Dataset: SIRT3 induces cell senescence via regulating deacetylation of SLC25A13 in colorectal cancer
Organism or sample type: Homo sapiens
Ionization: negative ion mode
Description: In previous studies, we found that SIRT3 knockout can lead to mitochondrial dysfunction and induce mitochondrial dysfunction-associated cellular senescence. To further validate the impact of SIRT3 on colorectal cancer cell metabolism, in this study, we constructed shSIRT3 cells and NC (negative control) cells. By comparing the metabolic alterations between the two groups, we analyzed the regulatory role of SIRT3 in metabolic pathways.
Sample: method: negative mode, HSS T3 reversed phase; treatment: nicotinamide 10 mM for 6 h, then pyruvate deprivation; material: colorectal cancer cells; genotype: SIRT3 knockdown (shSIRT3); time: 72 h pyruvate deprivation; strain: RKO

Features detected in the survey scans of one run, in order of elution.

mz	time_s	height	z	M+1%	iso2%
189.930	546	5.4e5	-	-	-
349.175	546	3.2e5	-	-	-
217.107	546	3.2e5	-	-	-
312.113	546	2.9e5	-	-	-
432.179	546	2.6e5	-	-	-
315.173	547	7.6e5	1	19	-
374.174	547	5.9e5	-	-	-
460.174	547	4.2e5	-	-	-
421.135	547	2.6e5	-	-	-
189.076	547	2.5e5	-	-	-
184.096	547	2.4e5	-	-	-
375.129	547	2.0e5	-	-	-
111.007	547	1.9e5	-	-	-
179.033	548	7.3e5	-	-	-
394.142	548	4.9e5	-	-	-
336.857	548	3.9e5	-	-	-
359.133	548	2.0e5	-	-	-
192.927	549	1.4e6	-	-	-
103.918	549	1.1e6	-	-	-
208.060	549	7.9e5	-	-	-
183.065	549	7.5e5	-	-	-
135.043	549	3.5e5	-	-	-
143.069	549	3.0e5	-	-	-
545.263	549	2.5e5	-	-	-
277.016	549	1.9e5	-	-	-
261.133	550	5.3e5	-	-	-
271.066	550	2.5e5	-	-	-
438.132	551	8.1e5	1	20	-
218.048	551	2.0e5	-	-	-
136.050	552	1.2e6	-	-	-
260.092	552	1.1e6	-	-	-
148.050	552	1.0e6	-	-	-
134.034	552	9.1e5	-	-	-
164.045	552	6.4e5	-	-	-
91.028	552	4.6e5	-	-	-
149.045	552	3.7e5	-	-	-
162.065	552	3.5e5	-	-	-
146.034	552	2.9e5	-	-	-
120.018	552	2.7e5	-	-	-
178.060	552	2.5e5	-	-	-
